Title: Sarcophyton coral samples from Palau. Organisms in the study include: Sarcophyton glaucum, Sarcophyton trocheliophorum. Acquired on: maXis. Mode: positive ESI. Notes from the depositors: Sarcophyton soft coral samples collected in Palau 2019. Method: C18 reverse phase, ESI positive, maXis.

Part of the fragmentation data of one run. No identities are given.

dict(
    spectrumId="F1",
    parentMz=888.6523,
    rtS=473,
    data=[(104.0766, 0.48), (184.0530, 0.25), (464.3563, 0.06), (482.3568, 0.31), (483.3623, 0.08), (502.5037, 0.04), (510.3884, 0.24), (511.3947, 0.06), (520.5094, 0.13), (521.5031, 0.06), (544.3176, 0.08), (870.6410, 0.10), (871.6411, 0.09), (888.6525, 1.00)]
)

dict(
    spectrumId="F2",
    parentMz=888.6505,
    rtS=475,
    data=[(86.0624, 0.04), (104.0768, 0.42), (105.0796, 0.04), (184.0516, 0.30), (482.3575, 0.20), (483.3561, 0.07), (510.3876, 0.27), (511.3995, 0.04), (520.5092, 0.12), (521.5123, 0.03), (701.6058, 0.04), (870.6401, 0.10), (871.6318, 0.05), (888.6505, 1.00)]
)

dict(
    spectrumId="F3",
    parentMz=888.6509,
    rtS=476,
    data=[(104.0765, 0.48), (105.0801, 0.06), (184.0522, 0.27), (482.3566, 0.24), (483.3616, 0.13), (510.3895, 0.38), (511.3939, 0.06), (520.5038, 0.15), (521.5079, 0.05), (544.3075, 0.05), (572.3438, 0.05), (870.6345, 0.08), (871.6404, 0.06), (888.6528, 1.00)]
)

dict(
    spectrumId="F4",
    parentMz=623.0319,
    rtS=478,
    data=[(331.9441, 0.09), (351.9508, 0.05), (353.9460, 0.04), (393.9623, 0.17), (413.9702, 0.11), (415.9656, 0.10), (455.9821, 0.16), (457.9804, 0.05), (475.9898, 0.17), (477.9851, 0.28), (540.0038, 0.81), (541.0057, 0.09), (558.0151, 0.26), (623.0318, 1.00)]
)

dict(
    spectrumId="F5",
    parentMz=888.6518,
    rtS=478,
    data=[(104.0762, 0.39), (184.0526, 0.30), (368.0422, 0.05), (482.3550, 0.25), (483.3614, 0.08), (502.4987, 0.05), (510.3895, 0.33), (511.3901, 0.10), (520.5065, 0.09), (572.3433, 0.05), (701.6125, 0.06), (870.6426, 0.06), (871.6426, 0.04), (888.6522, 1.00)]
)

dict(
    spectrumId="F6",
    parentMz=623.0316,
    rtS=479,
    data=[(289.9318, 0.05), (331.9427, 0.11), (351.9500, 0.08), (393.9637, 0.20), (413.9710, 0.11), (415.9651, 0.12), (455.9820, 0.17), (457.9797, 0.07), (475.9893, 0.17), (477.9851, 0.35), (540.0039, 0.89), (541.0059, 0.09), (558.0147, 0.27), (623.0311, 1.00)]
)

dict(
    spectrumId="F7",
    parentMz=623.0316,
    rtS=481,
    data=[(289.9293, 0.06), (331.9426, 0.13), (351.9504, 0.07), (393.9625, 0.21), (413.9692, 0.14), (415.9651, 0.12), (455.9830, 0.19), (457.9761, 0.05), (475.9893, 0.22), (477.9851, 0.37), (540.0034, 0.93), (541.0073, 0.12), (558.0147, 0.32), (623.0317, 1.00)]
)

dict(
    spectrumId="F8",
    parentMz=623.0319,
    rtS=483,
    data=[(289.9299, 0.06), (331.9414, 0.09), (351.9505, 0.07), (393.9637, 0.20), (413.9684, 0.11), (415.9666, 0.13), (455.9815, 0.15), (457.9782, 0.05), (475.9900, 0.20), (477.9850, 0.33), (540.0041, 0.88), (541.0038, 0.11), (558.0145, 0.27), (623.0317, 1.00)]
)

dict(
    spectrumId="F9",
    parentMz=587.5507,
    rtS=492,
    data=[(184.8689, 0.06), (200.9272, 0.04), (558.0116, 0.15), (585.3230, 0.04), (586.0406, 0.06), (587.5512, 1.00)]
)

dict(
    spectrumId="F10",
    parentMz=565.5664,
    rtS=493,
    data=[(184.8681, 0.15), (264.2585, 0.05), (281.2799, 0.10), (282.2650, 1.00), (283.2678, 0.15), (299.2931, 0.22), (309.3125, 0.14), (310.2975, 0.76), (311.3045, 0.24), (312.3109, 0.05), (327.3265, 0.30), (328.3234, 0.04)]
)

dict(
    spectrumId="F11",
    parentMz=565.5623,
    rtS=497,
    data=[(184.8667, 0.08), (281.2806, 0.25), (282.2642, 0.77), (283.2747, 0.17), (284.7976, 0.08), (285.7994, 0.06), (299.2928, 0.19), (309.3127, 0.09), (310.2994, 1.00), (311.3007, 0.15), (327.3275, 0.27), (346.7774, 0.09), (563.1130, 0.07), (565.5665, 0.05)]
)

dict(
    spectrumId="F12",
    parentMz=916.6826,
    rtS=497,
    data=[(104.0764, 0.73), (119.0564, 0.04), (124.9730, 0.05), (184.0517, 0.28), (368.0424, 0.04), (433.3034, 0.04), (492.3792, 0.04), (510.3876, 0.57), (511.3935, 0.22), (546.5155, 0.05), (548.5395, 0.09), (572.3506, 0.06), (898.6760, 0.11), (916.6806, 1.00)]
)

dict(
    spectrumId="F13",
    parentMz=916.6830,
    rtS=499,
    data=[(104.0761, 0.49), (105.0799, 0.04), (184.0516, 0.27), (226.9330, 0.06), (510.3887, 0.51), (511.3921, 0.13), (530.5275, 0.05), (548.5396, 0.07), (550.5433, 0.04), (572.3436, 0.13), (577.2214, 0.04), (898.6731, 0.10), (914.6718, 0.04), (916.6849, 1.00)]
)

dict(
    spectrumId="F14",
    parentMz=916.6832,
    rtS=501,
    data=[(86.0642, 0.05), (104.0754, 0.40), (105.0795, 0.05), (184.0504, 0.26), (492.3743, 0.06), (510.3898, 0.52), (511.3926, 0.18), (530.5319, 0.05), (546.5242, 0.05), (548.5371, 0.13), (572.3446, 0.09), (590.3535, 0.04), (898.6872, 0.10), (916.6818, 1.00)]
)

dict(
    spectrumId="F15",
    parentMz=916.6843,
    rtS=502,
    data=[(104.0765, 0.69), (184.0541, 0.22), (184.8647, 0.05), (368.0378, 0.05), (492.3796, 0.08), (510.3873, 0.51), (511.3907, 0.19), (546.5204, 0.05), (548.5305, 0.06), (572.3463, 0.10), (898.6675, 0.12), (899.6801, 0.04), (914.6750, 0.08), (916.6832, 1.00)]
)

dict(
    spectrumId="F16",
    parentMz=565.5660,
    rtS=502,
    data=[(97.0307, 0.05), (184.8661, 0.09), (226.9330, 0.07), (264.2519, 0.08), (281.2812, 0.28), (282.2650, 1.00), (283.2650, 0.09), (294.8530, 0.07), (299.2939, 0.22), (309.3158, 0.13), (310.2983, 0.69), (311.2985, 0.15), (327.3286, 0.16), (346.7787, 0.19)]
)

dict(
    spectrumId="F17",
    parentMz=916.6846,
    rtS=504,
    data=[(104.0764, 0.59), (105.0793, 0.07), (184.0516, 0.22), (492.3857, 0.06), (493.3844, 0.05), (510.3901, 0.54), (511.3997, 0.21), (548.5328, 0.17), (572.3497, 0.14), (573.3442, 0.04), (898.6731, 0.06), (899.6794, 0.06), (912.6398, 0.05), (916.6808, 1.00)]
)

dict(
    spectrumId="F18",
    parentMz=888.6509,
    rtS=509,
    data=[(86.0607, 0.07), (104.0763, 0.73), (184.0524, 0.31), (482.3566, 0.36), (483.3607, 0.10), (510.3871, 0.34), (511.3971, 0.07), (544.3152, 0.05), (572.3578, 0.06), (701.6113, 0.14), (702.6184, 0.09), (870.6385, 0.09), (886.6201, 0.07), (888.6503, 1.00)]
)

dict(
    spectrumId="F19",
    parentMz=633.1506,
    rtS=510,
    data=[(184.8655, 0.04), (300.0483, 0.01), (355.0553, 0.01), (357.0589, 0.03), (633.1506, 1.00)]
)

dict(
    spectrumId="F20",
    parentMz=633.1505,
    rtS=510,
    data=[(162.8870, 0.01), (184.8671, 0.02), (284.9932, 0.01), (286.9889, 0.01), (301.0519, 0.01), (325.2076, 0.01), (346.7778, 0.01), (349.1704, 0.01), (357.0536, 0.02), (361.0140, 0.01), (633.1490, 1.00)]
)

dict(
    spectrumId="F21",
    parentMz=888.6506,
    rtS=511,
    data=[(86.0644, 0.06), (104.0769, 0.38), (184.0518, 0.25), (368.0418, 0.04), (482.3569, 0.22), (483.3642, 0.10), (510.3873, 0.26), (511.3945, 0.08), (520.5016, 0.07), (544.3073, 0.06), (701.6089, 0.07), (702.6174, 0.06), (870.6465, 0.09), (888.6504, 1.00)]
)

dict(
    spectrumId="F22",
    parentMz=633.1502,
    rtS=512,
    data=[(184.8682, 0.03), (324.7897, 0.01), (346.7762, 0.02), (356.0649, 0.01), (358.0630, 0.01), (633.1502, 1.00)]
)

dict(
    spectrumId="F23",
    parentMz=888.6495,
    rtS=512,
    data=[(104.0767, 0.36), (166.0385, 0.04), (184.0519, 0.17), (464.3481, 0.03), (482.3580, 0.23), (483.3549, 0.08), (510.3904, 0.34), (511.3916, 0.07), (590.3540, 0.03), (701.6179, 0.12), (702.6107, 0.05), (870.6388, 0.13), (886.6272, 0.03), (888.6502, 1.00)]
)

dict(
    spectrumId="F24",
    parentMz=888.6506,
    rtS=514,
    data=[(86.0620, 0.05), (104.0762, 0.42), (184.0531, 0.27), (482.3572, 0.25), (483.3581, 0.08), (510.3893, 0.19), (511.3932, 0.09), (520.5010, 0.05), (544.3235, 0.04), (701.6117, 0.14), (702.6104, 0.08), (870.6411, 0.10), (886.6236, 0.05), (888.6495, 1.00)]
)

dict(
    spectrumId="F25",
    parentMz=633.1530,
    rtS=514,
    data=[(80.9129, 0.05), (128.9245, 0.04), (158.9449, 0.05), (184.8685, 0.05), (200.9315, 0.06), (226.9320, 0.04), (302.8119, 0.05), (343.2194, 0.04), (633.1519, 1.00)]
)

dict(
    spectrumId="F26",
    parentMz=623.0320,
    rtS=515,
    data=[(289.9310, 0.05), (331.9424, 0.10), (351.9515, 0.08), (393.9633, 0.22), (413.9698, 0.11), (415.9667, 0.13), (455.9828, 0.17), (457.9767, 0.06), (475.9894, 0.21), (477.9853, 0.34), (540.0042, 0.87), (541.0067, 0.10), (558.0153, 0.26), (623.0322, 1.00)]
)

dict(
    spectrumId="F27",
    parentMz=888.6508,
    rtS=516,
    data=[(104.0760, 0.66), (184.0514, 0.23), (464.3416, 0.05), (482.3545, 0.32), (483.3535, 0.10), (510.3920, 0.28), (511.3936, 0.11), (572.3482, 0.08), (701.6081, 0.16), (702.6133, 0.09), (870.6394, 0.13), (871.6456, 0.07), (886.6271, 0.06), (888.6517, 1.00)]
)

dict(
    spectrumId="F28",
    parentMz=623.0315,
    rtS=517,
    data=[(289.9309, 0.07), (331.9436, 0.10), (351.9509, 0.07), (393.9632, 0.17), (413.9714, 0.11), (415.9658, 0.11), (455.9828, 0.17), (457.9775, 0.05), (475.9909, 0.16), (477.9844, 0.34), (540.0042, 0.91), (541.0066, 0.12), (558.0149, 0.28), (623.0327, 1.00)]
)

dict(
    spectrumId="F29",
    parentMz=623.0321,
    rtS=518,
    data=[(289.9303, 0.05), (331.9430, 0.09), (351.9513, 0.06), (393.9635, 0.17), (413.9706, 0.11), (415.9651, 0.11), (455.9834, 0.15), (457.9791, 0.04), (475.9896, 0.19), (477.9854, 0.28), (540.0038, 0.79), (541.0057, 0.08), (558.0152, 0.23), (623.0321, 1.00)]
)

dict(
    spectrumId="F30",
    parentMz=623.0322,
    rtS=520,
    data=[(331.9426, 0.10), (351.9528, 0.06), (353.9462, 0.04), (393.9634, 0.17), (413.9687, 0.13), (415.9660, 0.11), (455.9828, 0.16), (457.9780, 0.05), (475.9911, 0.19), (477.9845, 0.29), (540.0034, 0.83), (541.0074, 0.10), (558.0137, 0.28), (623.0319, 1.00)]
)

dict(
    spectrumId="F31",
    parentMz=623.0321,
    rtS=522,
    data=[(289.9297, 0.05), (331.9433, 0.09), (351.9515, 0.06), (393.9621, 0.17), (413.9689, 0.11), (415.9646, 0.11), (455.9817, 0.14), (457.9779, 0.05), (475.9885, 0.18), (477.9853, 0.29), (540.0039, 0.75), (541.0055, 0.09), (558.0155, 0.27), (623.0311, 1.00)]
)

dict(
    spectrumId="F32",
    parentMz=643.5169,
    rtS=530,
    data=[(184.8683, 0.11), (200.9335, 0.08), (262.2372, 0.35), (263.2407, 0.11), (264.2528, 0.14), (280.2524, 0.15), (341.1961, 0.09), (500.4785, 0.41), (501.4805, 0.25), (502.4869, 0.15), (518.4888, 1.00), (519.4933, 0.46), (520.5027, 0.34), (521.5093, 0.08)]
)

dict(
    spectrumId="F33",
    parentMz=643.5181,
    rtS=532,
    data=[(184.8684, 0.06), (200.9378, 0.10), (262.2364, 0.39), (280.2499, 0.14), (500.4805, 0.56), (501.4835, 0.29), (502.4952, 0.24), (503.4970, 0.07), (518.4893, 1.00), (519.4917, 0.40), (520.5052, 0.25), (521.5139, 0.08), (522.5225, 0.08), (625.5067, 0.07)]
)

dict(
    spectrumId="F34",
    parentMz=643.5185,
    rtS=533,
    data=[(262.2380, 0.66), (263.2456, 0.19), (264.2516, 0.23), (280.2504, 0.34), (284.7998, 0.07), (446.7087, 0.08), (500.4778, 1.00), (501.4794, 0.25), (502.4881, 0.26), (518.4902, 0.94), (519.4945, 0.29), (520.5067, 0.22), (521.5108, 0.07), (522.5255, 0.08)]
)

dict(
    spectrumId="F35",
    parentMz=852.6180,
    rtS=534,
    data=[(113.1027, 0.05), (121.0784, 0.05), (127.1198, 0.06), (184.0540, 0.22), (253.2680, 0.05), (309.3001, 0.05), (342.7654, 0.05), (425.3037, 0.07), (428.3026, 0.08), (667.6036, 1.00), (668.6052, 0.39), (669.6166, 0.11), (849.7259, 0.08), (850.7250, 0.06)]
)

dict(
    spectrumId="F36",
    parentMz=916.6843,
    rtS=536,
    data=[(104.0773, 0.44), (184.0508, 0.21), (284.8026, 0.08), (341.2013, 0.09), (492.3695, 0.06), (510.3912, 0.50), (511.3936, 0.24), (512.3941, 0.05), (531.5312, 0.06), (548.5465, 0.05), (572.3497, 0.10), (590.3575, 0.05), (898.6721, 0.09), (916.6849, 1.00)]
)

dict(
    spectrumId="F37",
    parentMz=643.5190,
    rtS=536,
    data=[(126.0052, 0.07), (184.8682, 0.17), (262.2386, 0.61), (263.2439, 0.12), (264.2534, 0.14), (280.2516, 0.19), (281.2504, 0.07), (339.1872, 0.06), (500.4785, 1.00), (501.4818, 0.43), (502.4855, 0.29), (518.4893, 0.99), (519.4938, 0.35), (520.5030, 0.29)]
)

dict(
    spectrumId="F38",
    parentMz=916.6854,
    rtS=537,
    data=[(104.0767, 0.44), (184.0516, 0.22), (184.8678, 0.06), (200.9347, 0.06), (284.7953, 0.09), (352.7871, 0.10), (398.2676, 0.06), (446.7090, 0.07), (510.3847, 0.46), (511.3906, 0.24), (572.3420, 0.16), (898.6760, 0.13), (914.6658, 0.09), (916.6794, 1.00)]
)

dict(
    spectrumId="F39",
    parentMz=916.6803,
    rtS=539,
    data=[(104.0772, 0.52), (105.0819, 0.05), (184.0531, 0.33), (207.9787, 0.07), (284.7966, 0.05), (492.3812, 0.07), (510.3886, 0.65), (511.3951, 0.21), (512.3896, 0.06), (573.3492, 0.08), (898.6642, 0.08), (913.7271, 0.05), (914.6633, 0.06), (916.6835, 1.00)]
)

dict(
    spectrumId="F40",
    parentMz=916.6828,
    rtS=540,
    data=[(104.0760, 0.32), (184.0536, 0.14), (184.8641, 0.05), (342.7738, 0.05), (492.3899, 0.07), (510.3899, 0.44), (511.3904, 0.18), (546.6656, 0.04), (572.3434, 0.06), (898.6704, 0.06), (899.6784, 0.06), (914.6355, 0.07), (914.7310, 0.05), (916.6828, 1.00)]
)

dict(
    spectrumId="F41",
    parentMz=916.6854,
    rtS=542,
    data=[(80.9146, 0.07), (86.0621, 0.05), (104.0759, 0.41), (184.0516, 0.28), (185.0561, 0.05), (242.8342, 0.05), (284.7977, 0.06), (368.0396, 0.08), (510.3920, 0.33), (511.4007, 0.10), (688.4789, 0.05), (898.6851, 0.08), (914.6548, 0.10), (916.6800, 1.00)]
)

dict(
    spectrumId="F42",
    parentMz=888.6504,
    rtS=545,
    data=[(90.9422, 0.06), (104.0763, 0.67), (184.0522, 0.40), (184.8685, 0.09), (482.3578, 0.31), (483.3643, 0.18), (510.3888, 0.22), (511.3932, 0.10), (544.3130, 0.06), (572.3372, 0.07), (701.6118, 0.15), (702.6064, 0.06), (870.6299, 0.07), (888.6496, 1.00)]
)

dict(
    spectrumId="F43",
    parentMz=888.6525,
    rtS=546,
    data=[(104.0764, 0.57), (105.0794, 0.05), (184.0529, 0.30), (184.8646, 0.06), (482.3621, 0.31), (483.3625, 0.06), (492.3837, 0.05), (510.3864, 0.27), (511.3904, 0.13), (544.3096, 0.09), (572.3592, 0.04), (701.6140, 0.07), (870.6370, 0.09), (888.6509, 1.00)]
)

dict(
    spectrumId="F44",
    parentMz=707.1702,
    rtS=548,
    data=[(137.0317, 0.02), (175.0123, 0.02), (184.8677, 0.03), (200.9327, 0.02), (284.7959, 0.03), (339.1781, 0.03), (340.1973, 0.02), (346.7703, 0.02), (355.0612, 0.03), (357.0489, 0.02), (446.7091, 0.03), (504.7602, 0.02), (705.5119, 0.02), (707.1697, 1.00)]
)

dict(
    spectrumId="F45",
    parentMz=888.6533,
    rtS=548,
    data=[(104.0765, 0.35), (184.0526, 0.29), (284.8107, 0.05), (447.7169, 0.05), (482.3587, 0.29), (483.3597, 0.17), (510.3860, 0.26), (572.3434, 0.06), (687.4857, 0.06), (701.6129, 0.19), (707.5953, 0.06), (870.6508, 0.09), (871.6515, 0.06), (888.6508, 1.00)]
)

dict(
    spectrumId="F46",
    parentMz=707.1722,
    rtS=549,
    data=[(80.9136, 0.02), (184.8650, 0.03), (200.9349, 0.03), (216.9021, 0.02), (282.8043, 0.02), (284.8001, 0.02), (299.0654, 0.01), (336.9213, 0.03), (339.1804, 0.02), (342.7595, 0.01), (356.0631, 0.02), (357.0605, 0.02), (448.7086, 0.01), (707.1712, 1.00)]
)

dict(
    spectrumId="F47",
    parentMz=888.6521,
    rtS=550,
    data=[(104.0757, 0.30), (184.0533, 0.12), (284.7997, 0.07), (294.8512, 0.06), (482.3558, 0.32), (483.3571, 0.09), (510.3864, 0.25), (544.3239, 0.07), (683.5975, 0.07), (701.6069, 0.12), (702.6124, 0.05), (870.6378, 0.11), (871.6514, 0.06), (888.6517, 1.00)]
)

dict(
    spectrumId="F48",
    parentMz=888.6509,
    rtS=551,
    data=[(104.0761, 0.49), (154.9862, 0.08), (184.0514, 0.39), (284.7997, 0.09), (375.2760, 0.07), (482.3562, 0.20), (483.3516, 0.06), (510.3885, 0.34), (511.3816, 0.11), (701.6086, 0.05), (702.6122, 0.07), (870.6412, 0.16), (871.6364, 0.06), (888.6486, 1.00)]
)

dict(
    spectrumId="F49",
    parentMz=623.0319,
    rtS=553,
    data=[(289.9303, 0.07), (331.9434, 0.10), (351.9491, 0.07), (393.9630, 0.21), (413.9696, 0.13), (415.9657, 0.13), (455.9820, 0.19), (457.9811, 0.06), (475.9899, 0.20), (477.9858, 0.36), (540.0042, 0.92), (541.0058, 0.13), (558.0151, 0.29), (623.0318, 1.00)]
)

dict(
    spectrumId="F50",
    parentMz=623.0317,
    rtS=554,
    data=[(289.9312, 0.06), (331.9444, 0.08), (351.9521, 0.06), (393.9634, 0.17), (413.9711, 0.10), (415.9659, 0.11), (455.9835, 0.14), (457.9799, 0.04), (475.9890, 0.16), (477.9850, 0.28), (540.0034, 0.79), (541.0059, 0.08), (558.0162, 0.25), (623.0322, 1.00)]
)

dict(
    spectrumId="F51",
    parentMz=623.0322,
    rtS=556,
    data=[(289.9289, 0.05), (331.9440, 0.09), (351.9506, 0.07), (393.9626, 0.18), (413.9697, 0.11), (415.9662, 0.13), (455.9819, 0.17), (457.9789, 0.05), (475.9893, 0.18), (477.9847, 0.32), (540.0036, 0.86), (541.0067, 0.08), (558.0156, 0.29), (623.0312, 1.00)]
)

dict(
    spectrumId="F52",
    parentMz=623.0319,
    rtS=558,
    data=[(289.9305, 0.07), (331.9435, 0.11), (351.9517, 0.07), (393.9634, 0.19), (413.9699, 0.12), (415.9667, 0.13), (455.9827, 0.16), (457.9808, 0.05), (475.9910, 0.18), (477.9861, 0.35), (540.0042, 0.83), (541.0078, 0.09), (558.0164, 0.29), (623.0316, 1.00)]
)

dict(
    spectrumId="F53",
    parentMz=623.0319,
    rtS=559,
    data=[(289.9309, 0.06), (331.9440, 0.09), (351.9502, 0.08), (393.9634, 0.20), (413.9693, 0.13), (415.9656, 0.12), (455.9833, 0.17), (457.9788, 0.05), (475.9893, 0.20), (477.9845, 0.31), (540.0038, 0.77), (541.0067, 0.09), (558.0150, 0.26), (623.0317, 1.00)]
)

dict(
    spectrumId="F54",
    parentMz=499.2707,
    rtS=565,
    data=[(107.9381, 0.07), (162.8833, 0.09), (179.0495, 0.04), (184.8668, 0.16), (252.8606, 0.09), (255.1074, 0.04), (284.8008, 0.06), (303.8116, 0.04), (346.7760, 0.05), (497.2840, 0.05), (499.2703, 1.00)]
)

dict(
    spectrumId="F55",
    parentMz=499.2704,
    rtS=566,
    data=[(107.9386, 0.03), (158.9447, 0.03), (162.8833, 0.02), (165.9038, 0.02), (184.8673, 0.13), (185.8716, 0.02), (242.8302, 0.03), (252.8609, 0.02), (284.7974, 0.04), (347.7848, 0.04), (499.2717, 1.00)]
)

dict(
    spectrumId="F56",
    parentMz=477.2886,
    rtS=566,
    data=[(91.0228, 0.08), (147.0934, 0.06), (184.8671, 0.06), (253.0267, 1.00), (254.0294, 0.11), (271.0363, 0.12), (309.0924, 0.58), (310.0937, 0.13), (327.1050, 0.05), (328.1088, 0.04), (365.1605, 0.35), (366.1607, 0.09), (422.2304, 0.05), (461.2587, 0.07)]
)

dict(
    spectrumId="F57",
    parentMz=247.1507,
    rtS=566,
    data=[(83.0245, 0.05), (124.0585, 1.00), (125.0621, 0.14), (148.0611, 0.28), (165.0895, 0.14), (189.0942, 0.07)]
)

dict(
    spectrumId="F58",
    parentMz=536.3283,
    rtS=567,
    data=[(184.8685, 0.27), (253.0276, 0.30), (264.2512, 0.09), (282.2646, 0.43), (284.8034, 0.15), (299.2910, 0.13), (309.0938, 0.64), (310.0966, 0.14), (355.0579, 0.10), (365.1581, 1.00), (366.1611, 0.16), (421.2267, 0.10), (477.2831, 0.09), (499.2742, 0.65)]
)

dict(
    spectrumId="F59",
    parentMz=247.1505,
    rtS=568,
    data=[(83.0285, 0.06), (107.0294, 0.05), (124.0595, 1.00), (125.0610, 0.17), (135.9441, 0.05), (148.0629, 0.22), (151.9465, 0.05), (187.0816, 0.06), (194.8470, 0.05)]
)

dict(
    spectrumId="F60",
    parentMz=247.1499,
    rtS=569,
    data=[(83.0252, 0.08), (107.0319, 0.19), (117.9299, 0.07), (124.0588, 1.00), (148.0610, 0.19), (148.0856, 0.05), (163.9395, 0.05), (165.0880, 0.11), (189.0929, 0.07), (194.8499, 0.04), (206.0732, 0.04)]
)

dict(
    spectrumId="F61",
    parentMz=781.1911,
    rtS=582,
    data=[(107.9376, 0.02), (167.0312, 0.02), (184.0512, 0.02), (223.0430, 0.02), (226.9340, 0.02), (284.9925, 0.02), (342.7576, 0.02), (352.7915, 0.03), (355.0614, 0.05), (356.0595, 0.04), (357.0591, 0.03), (358.0590, 0.02), (359.0152, 0.03), (781.1909, 1.00)]
)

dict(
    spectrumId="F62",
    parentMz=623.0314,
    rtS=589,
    data=[(290.9131, 0.05), (331.9426, 0.12), (351.9505, 0.08), (393.9629, 0.19), (413.9701, 0.13), (415.9678, 0.12), (455.9823, 0.18), (457.9761, 0.06), (475.9878, 0.21), (477.9846, 0.31), (540.0031, 0.86), (541.0059, 0.12), (558.0139, 0.29), (623.0321, 1.00)]
)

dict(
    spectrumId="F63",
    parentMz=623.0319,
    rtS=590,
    data=[(289.9310, 0.05), (331.9430, 0.12), (351.9511, 0.10), (393.9622, 0.20), (413.9711, 0.13), (415.9650, 0.13), (455.9835, 0.14), (457.9758, 0.05), (475.9892, 0.19), (477.9850, 0.36), (540.0036, 0.83), (541.0060, 0.11), (558.0150, 0.27), (623.0320, 1.00)]
)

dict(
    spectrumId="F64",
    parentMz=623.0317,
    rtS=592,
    data=[(289.9304, 0.05), (331.9419, 0.09), (351.9500, 0.06), (393.9635, 0.16), (413.9704, 0.12), (415.9676, 0.12), (455.9820, 0.19), (457.9810, 0.06), (475.9885, 0.18), (477.9854, 0.31), (540.0037, 0.89), (541.0055, 0.08), (558.0151, 0.28), (623.0316, 1.00)]
)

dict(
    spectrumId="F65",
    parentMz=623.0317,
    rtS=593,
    data=[(289.9307, 0.07), (331.9428, 0.09), (351.9487, 0.09), (393.9632, 0.21), (413.9705, 0.13), (415.9671, 0.13), (455.9817, 0.16), (457.9778, 0.05), (475.9889, 0.19), (477.9852, 0.31), (540.0037, 0.83), (541.0086, 0.10), (558.0139, 0.26), (623.0316, 1.00)]
)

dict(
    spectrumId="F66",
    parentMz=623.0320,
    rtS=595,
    data=[(289.9312, 0.08), (331.9430, 0.11), (351.9506, 0.07), (393.9630, 0.21), (413.9691, 0.13), (415.9655, 0.13), (455.9843, 0.17), (457.9794, 0.06), (475.9895, 0.17), (477.9849, 0.30), (540.0038, 0.86), (541.0069, 0.11), (558.0158, 0.27), (623.0322, 1.00)]
)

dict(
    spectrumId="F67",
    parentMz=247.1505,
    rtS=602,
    data=[(83.0292, 0.11), (107.0302, 0.13), (124.0584, 1.00), (125.0627, 0.11), (135.9436, 0.06), (148.0630, 0.19), (149.0662, 0.09), (165.0908, 0.09), (229.8839, 0.05)]
)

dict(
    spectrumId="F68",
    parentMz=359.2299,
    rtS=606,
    data=[(90.9450, 0.07), (107.9369, 0.05), (119.0601, 0.05), (133.0700, 0.05), (184.8689, 0.09), (357.1932, 0.18), (357.2652, 0.06), (359.2304, 1.00)]
)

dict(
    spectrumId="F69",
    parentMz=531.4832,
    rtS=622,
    data=[(90.9429, 0.06), (158.9404, 0.33), (160.9917, 0.07), (226.9310, 0.21), (265.1434, 0.05), (283.2634, 0.06), (284.8036, 0.07), (293.1258, 0.05), (531.4841, 1.00)]
)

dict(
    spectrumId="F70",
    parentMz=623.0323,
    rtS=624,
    data=[(329.9469, 0.07), (331.9438, 0.13), (351.9507, 0.07), (393.9620, 0.21), (413.9723, 0.10), (415.9667, 0.12), (455.9831, 0.18), (457.9788, 0.06), (475.9887, 0.17), (477.9855, 0.40), (540.0041, 0.81), (541.0044, 0.12), (558.0122, 0.31), (623.0321, 1.00)]
)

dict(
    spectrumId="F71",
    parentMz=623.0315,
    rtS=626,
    data=[(289.9352, 0.06), (331.9441, 0.08), (351.9529, 0.08), (393.9635, 0.19), (413.9701, 0.10), (415.9667, 0.16), (455.9828, 0.15), (457.9798, 0.06), (475.9882, 0.20), (477.9847, 0.39), (540.0034, 0.98), (541.0060, 0.06), (558.0162, 0.27), (623.0318, 1.00)]
)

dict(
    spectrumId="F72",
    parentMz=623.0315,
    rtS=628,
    data=[(289.9305, 0.06), (331.9449, 0.09), (351.9506, 0.08), (393.9608, 0.12), (413.9693, 0.11), (415.9667, 0.11), (455.9818, 0.21), (457.9784, 0.06), (475.9882, 0.17), (477.9836, 0.32), (540.0037, 0.76), (541.0043, 0.08), (558.0151, 0.21), (623.0305, 1.00)]
)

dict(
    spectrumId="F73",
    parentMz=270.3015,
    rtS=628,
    data=[(83.0511, 0.05), (97.0694, 0.05), (102.0946, 0.07), (123.0110, 0.04), (148.0610, 0.04), (184.0836, 0.04), (186.2000, 0.43), (195.0637, 0.04), (226.2358, 0.12), (227.2372, 0.04), (229.0633, 0.04), (254.2351, 0.07), (270.3011, 1.00)]
)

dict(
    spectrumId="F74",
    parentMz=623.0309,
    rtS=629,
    data=[(289.9311, 0.07), (331.9423, 0.09), (351.9521, 0.09), (393.9641, 0.17), (413.9697, 0.11), (415.9661, 0.10), (455.9847, 0.16), (457.9818, 0.06), (475.9875, 0.20), (477.9838, 0.30), (540.0039, 0.77), (541.0075, 0.09), (558.0146, 0.28), (623.0315, 1.00)]
)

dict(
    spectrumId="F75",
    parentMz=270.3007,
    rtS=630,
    data=[(184.1845, 0.05), (186.2005, 0.40), (204.0401, 0.04), (226.2359, 0.25), (227.2331, 0.06), (230.1191, 0.05), (254.2347, 0.05), (270.3015, 1.00)]
)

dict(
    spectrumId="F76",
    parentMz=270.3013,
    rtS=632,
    data=[(102.0972, 0.03), (111.0505, 0.05), (158.9899, 0.03), (186.2015, 0.35), (187.2016, 0.07), (204.0403, 0.04), (226.2364, 0.23), (227.2383, 0.04), (230.1134, 0.08), (268.2536, 0.05), (270.3012, 1.00)]
)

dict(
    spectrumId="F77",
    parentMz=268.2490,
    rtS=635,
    data=[(113.9589, 0.16), (184.1845, 0.22), (186.2006, 0.83), (226.2348, 1.00)]
)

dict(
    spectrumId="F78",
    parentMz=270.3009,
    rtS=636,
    data=[(83.0529, 0.04), (95.0530, 0.03), (97.0685, 0.05), (102.0977, 0.05), (128.1176, 0.03), (186.2015, 0.37), (187.2022, 0.07), (204.0411, 0.09), (226.2338, 0.20), (227.2363, 0.06), (268.2486, 0.06), (270.3001, 1.00)]
)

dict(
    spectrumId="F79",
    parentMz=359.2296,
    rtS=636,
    data=[(91.0243, 0.06), (171.0915, 0.04), (184.8672, 0.08), (249.0951, 0.05), (268.0845, 0.09), (357.1946, 0.27), (359.2304, 1.00)]
)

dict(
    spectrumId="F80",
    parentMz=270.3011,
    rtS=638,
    data=[(102.0984, 0.07), (170.1691, 0.04), (184.1841, 0.06), (186.2004, 0.47), (204.0419, 0.05), (226.2351, 0.16), (227.2401, 0.06), (254.2311, 0.05), (268.2537, 0.09), (270.2997, 1.00)]
)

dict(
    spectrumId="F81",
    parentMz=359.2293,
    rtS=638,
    data=[(90.9445, 0.18), (135.0518, 0.05), (147.0533, 0.04), (160.9985, 0.07), (184.8657, 0.06), (313.1857, 0.05), (315.1806, 0.04), (357.1922, 0.18), (359.2311, 1.00)]
)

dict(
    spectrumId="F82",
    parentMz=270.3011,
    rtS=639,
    data=[(102.0948, 0.03), (184.1846, 0.04), (186.1994, 0.32), (187.2021, 0.04), (204.0422, 0.03), (226.2362, 0.15), (227.2373, 0.03), (230.1210, 0.04), (270.3015, 1.00)]
)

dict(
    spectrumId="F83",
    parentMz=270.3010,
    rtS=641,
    data=[(102.0976, 0.07), (184.1854, 0.04), (186.1997, 0.39), (187.2028, 0.04), (226.2358, 0.19), (268.2397, 0.03), (270.3021, 1.00)]
)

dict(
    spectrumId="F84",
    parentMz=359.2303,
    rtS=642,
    data=[(90.9426, 0.05), (158.9412, 0.10), (160.9917, 0.03), (162.9742, 0.04), (357.1578, 0.05), (357.1945, 0.14), (359.2286, 1.00)]
)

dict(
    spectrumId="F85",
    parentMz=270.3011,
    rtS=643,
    data=[(123.0885, 0.03), (172.0677, 0.03), (184.1837, 0.03), (186.2014, 0.27), (204.0425, 0.03), (205.0221, 0.03), (209.1713, 0.03), (211.1035, 0.03), (213.0938, 0.03), (226.2359, 0.15), (230.1243, 0.04), (270.3004, 1.00)]
)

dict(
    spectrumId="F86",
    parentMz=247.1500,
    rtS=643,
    data=[(93.9266, 0.07), (123.0411, 0.05), (124.0584, 1.00), (125.0616, 0.08), (134.9392, 0.05), (135.9423, 0.09), (146.0466, 0.09), (148.0621, 0.16), (165.0924, 0.13)]
)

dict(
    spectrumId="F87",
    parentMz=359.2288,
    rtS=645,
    data=[(90.9429, 0.09), (158.9415, 0.04), (175.1245, 0.05), (226.9380, 0.06), (357.1640, 0.05), (357.1934, 0.16), (359.2289, 1.00)]
)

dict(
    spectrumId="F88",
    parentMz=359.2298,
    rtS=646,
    data=[(90.9430, 0.16), (158.9384, 0.05), (165.0658, 0.06), (313.1867, 0.05), (357.1943, 0.26), (359.2333, 1.00)]
)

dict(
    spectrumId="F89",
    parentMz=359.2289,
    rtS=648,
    data=[(90.9404, 0.05), (91.0220, 0.05), (357.1948, 0.28), (359.2298, 1.00)]
)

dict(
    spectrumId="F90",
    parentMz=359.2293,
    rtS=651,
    data=[(90.9432, 0.10), (102.9821, 0.03), (145.0013, 0.04), (158.9412, 0.05), (185.0945, 0.04), (315.1855, 0.04), (357.1498, 0.04), (357.1925, 0.16), (359.2293, 1.00)]
)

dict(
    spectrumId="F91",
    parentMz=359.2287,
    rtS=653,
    data=[(90.9443, 0.10), (221.0184, 0.04), (268.0810, 0.04), (295.0909, 0.03), (357.1933, 0.17), (359.2297, 1.00)]
)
